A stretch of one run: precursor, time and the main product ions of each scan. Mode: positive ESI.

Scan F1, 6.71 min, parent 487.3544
487.361/1.000|251.964/0.109|185.080/0.102|261.031/0.091|351.040/0.084|365.148/0.084|153.966/0.082|156.979/0.081|424.291/0.081|190.953/0.075|325.184/0.075|338.387/0.075|399.197/0.075|485.102/0.075

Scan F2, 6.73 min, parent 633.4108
633.410/1.000|294.034/0.262|357.212/0.236|626.439/0.236|216.971/0.230|311.263/0.230|307.185/0.220|622.082/0.215|364.813/0.209|375.863/0.209|563.195/0.209|414.010/0.194|588.455/0.188|311.220/0.183

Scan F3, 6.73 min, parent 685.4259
685.417/1.000|683.400/0.424|411.866/0.327|317.211/0.309|426.795/0.297|142.126/0.291|240.914/0.291|258.912/0.255|360.874/0.255|641.397/0.249|642.814/0.236|537.371/0.224|386.158/0.218|553.339/0.212

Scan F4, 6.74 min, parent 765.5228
765.521/1.000|537.390/0.235|116.840/0.165|250.154/0.108|251.128/0.106|257.885/0.102|251.179/0.099|139.116/0.097|273.192/0.097|141.091/0.093|250.163/0.093|548.354/0.093|587.326/0.093|182.906/0.090

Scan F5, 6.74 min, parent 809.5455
537.385/1.000|685.720/0.477|535.801/0.376|398.179/0.367|133.977/0.358|158.967/0.339|574.384/0.339|676.551/0.339|551.393/0.321|513.269/0.312|538.388/0.303|788.524/0.303|381.980/0.293|409.805/0.293

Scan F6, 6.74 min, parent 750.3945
709.375/1.000|712.402/0.461|711.387/0.431|710.381/0.378|638.980/0.229|300.182/0.198|319.050/0.195|505.189/0.191|578.785/0.183|371.254/0.180|506.192/0.180|711.443/0.172|395.147/0.157|404.916/0.157

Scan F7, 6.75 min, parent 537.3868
136.095/1.000|535.410/0.902|327.215/0.869|204.036/0.836|535.345/0.803|402.397/0.771|426.734/0.771|451.819/0.771|490.037/0.771|314.957/0.754|330.814/0.721|370.206/0.721|287.147/0.705|138.114/0.688

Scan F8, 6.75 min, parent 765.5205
538.395/1.000|539.385/0.451|686.461/0.444|249.146/0.369|251.119/0.338|550.860/0.338|431.161/0.331|537.393/0.316|250.186/0.308|621.651/0.308|216.989/0.301|243.128/0.293|249.167/0.286|763.487/0.286

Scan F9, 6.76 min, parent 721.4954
721.505/1.000|685.428/0.093|402.137/0.089|653.329/0.072|525.287/0.070|107.965/0.067|220.173/0.067|537.391/0.067|131.081/0.064|221.086/0.064|503.277/0.064|591.206/0.064|450.783/0.063|498.293/0.063

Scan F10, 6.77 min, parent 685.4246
685.431/1.000|575.697/0.343|347.294/0.276|537.386/0.276|326.786/0.265|433.230/0.238|483.354/0.232|132.979/0.227|445.143/0.221|175.041/0.215|318.734/0.215|517.060/0.215|557.241/0.210|374.313/0.204

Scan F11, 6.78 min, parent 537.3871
537.391/1.000|119.085/0.161|369.204/0.119|370.211/0.109|296.892/0.107|443.180/0.099|233.107/0.093|407.267/0.090|147.075/0.088|439.242/0.088|496.345/0.088|358.142/0.083|535.332/0.083|135.113/0.081

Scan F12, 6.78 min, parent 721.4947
567.992/1.000|685.440/0.937|335.151/0.688|522.088/0.688|266.854/0.641|457.281/0.641|204.150/0.625|488.818/0.625|114.946/0.609|400.491/0.609|133.066/0.594|356.716/0.594|525.276/0.594|702.274/0.594

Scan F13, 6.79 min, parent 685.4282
685.429/1.000|227.204/0.457|103.072/0.403|683.466/0.380|276.887/0.349|320.934/0.349|347.254/0.349|551.319/0.349|492.715/0.341|221.051/0.326|257.059/0.310|149.061/0.302|384.951/0.302|641.928/0.302

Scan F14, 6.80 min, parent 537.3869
537.390/1.000|369.204/0.107|213.069/0.077|259.194/0.074|278.139/0.074|424.176/0.074|135.972/0.069|144.954/0.069|250.823/0.068|345.834/0.068|351.752/0.068|192.938/0.066|275.190/0.066|146.058/0.064

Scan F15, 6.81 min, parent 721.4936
721.501/1.000|665.149/0.171|675.351/0.158|470.820/0.132|288.931/0.116|300.817/0.116|157.046/0.097|165.057/0.097|221.146/0.097|507.716/0.097|184.893/0.095|537.386/0.095|607.401/0.092|476.834/0.089

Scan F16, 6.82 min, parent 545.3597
545.364/1.000|500.370/0.252|407.279/0.203|148.086/0.188|251.141/0.188|499.364/0.173|322.190/0.169|349.192/0.165|120.976/0.162|276.128/0.158|302.117/0.158|387.995/0.147|397.807/0.143|136.070/0.139

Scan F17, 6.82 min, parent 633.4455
633.454/1.000|437.238/0.050|413.278/0.025|205.928/0.025|484.243/0.025|184.887/0.023|279.067/0.023|137.100/0.022|569.999/0.022|134.937/0.022|249.230/0.022|361.778/0.021|454.743/0.021|158.960/0.021

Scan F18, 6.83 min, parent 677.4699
537.381/1.000|133.082/0.841|393.187/0.811|171.012/0.725|324.958/0.725|48.918/0.710|135.001/0.696|513.360/0.667|133.979/0.652|190.041/0.652|488.852/0.638|538.393/0.638|245.103/0.623|539.415/0.623

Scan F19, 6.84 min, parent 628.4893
133.086/1.000|177.118/0.953|259.009/0.844|183.197/0.750|554.951/0.734|265.163/0.719|336.924/0.719|286.834/0.672|582.892/0.656|264.120/0.641|369.355/0.625|561.412/0.609|220.936/0.594|331.216/0.578

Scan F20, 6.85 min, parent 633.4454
633.454/1.000|291.810/0.032|545.664/0.029|567.266/0.029|384.299/0.028|184.893/0.027|437.247/0.026|588.533/0.026|536.612/0.026|228.984/0.025|393.152/0.025|271.859/0.024|548.173/0.024|104.044/0.023

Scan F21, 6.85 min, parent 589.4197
589.428/1.000|393.205/0.042|540.617/0.041|160.116/0.040|554.679/0.040|310.305/0.039|549.413/0.039|242.843/0.038|347.350/0.038|360.322/0.038|586.376/0.038|587.032/0.036|567.631/0.035|371.224/0.035

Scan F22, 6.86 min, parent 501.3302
283.228/1.000|455.304/0.924|255.128/0.866|301.111/0.789|360.655/0.789|480.714/0.789|415.175/0.769|222.898/0.750|334.004/0.750|347.803/0.750|263.264/0.712|397.184/0.712|186.893/0.673|188.139/0.673

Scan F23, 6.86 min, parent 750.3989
709.386/1.000|710.382/0.897|711.382/0.546|695.348/0.397|712.384/0.279|152.077/0.195|322.751/0.191|398.677/0.191|326.920/0.176|538.413/0.172|251.081/0.168|331.999/0.164|383.180/0.164|659.121/0.164

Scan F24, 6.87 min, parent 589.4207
589.426/1.000|587.398/0.036|552.923/0.035|343.219/0.033|510.339/0.031|187.108/0.029|174.121/0.028|115.080/0.027|275.702/0.027|449.782/0.026|245.172/0.025|365.144/0.025|327.067/0.024|393.213/0.024

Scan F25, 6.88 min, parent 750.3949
709.384/1.000|710.385/0.563|711.378/0.559|693.349/0.389|537.389/0.247|712.379/0.242|713.357/0.234|251.088/0.142|315.060/0.140|237.102/0.135|324.671/0.130|706.859/0.130|710.815/0.130|201.098/0.127

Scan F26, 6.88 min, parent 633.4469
633.455/1.000|500.798/0.450|243.973/0.425|387.051/0.408|198.154/0.383|192.140/0.367|430.120/0.358|611.411/0.358|271.131/0.342|205.924/0.333|537.396/0.325|318.091/0.317|240.917/0.308|347.098/0.308

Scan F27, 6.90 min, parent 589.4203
589.428/1.000|428.269/0.211|307.733/0.203|414.492/0.190|184.890/0.174|256.267/0.174|461.439/0.165|512.120/0.165|291.236/0.161|407.258/0.161|244.125/0.157|404.027/0.153|375.238/0.145|543.374/0.145

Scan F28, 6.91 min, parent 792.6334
537.393/1.000|538.397/0.629|539.395/0.291|414.828/0.239|315.904/0.187|540.395/0.179|785.448/0.171|595.637/0.163|380.667/0.155|478.700/0.151|547.278/0.151|210.991/0.147|384.767/0.147|611.421/0.147

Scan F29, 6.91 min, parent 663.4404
495.263/1.000|383.139/0.832|439.188/0.792|496.266/0.792|552.337/0.713|607.404/0.544|404.167/0.535|551.331/0.535|251.028/0.505|478.822/0.505|71.941/0.465|148.117/0.456|440.226/0.436|291.124/0.426

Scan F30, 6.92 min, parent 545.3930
545.401/1.000|518.078/0.189|144.068/0.168|160.071/0.161|174.092/0.161|392.319/0.149|403.279/0.149|120.983/0.146|146.092/0.146|230.851/0.140|501.354/0.137|393.136/0.134|504.375/0.134|508.748/0.127

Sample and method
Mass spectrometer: maXis
Sample: extract: methanol; run type: standard; dose: 10 µM
Dataset: NIH Pharmacologically Active Library
Repository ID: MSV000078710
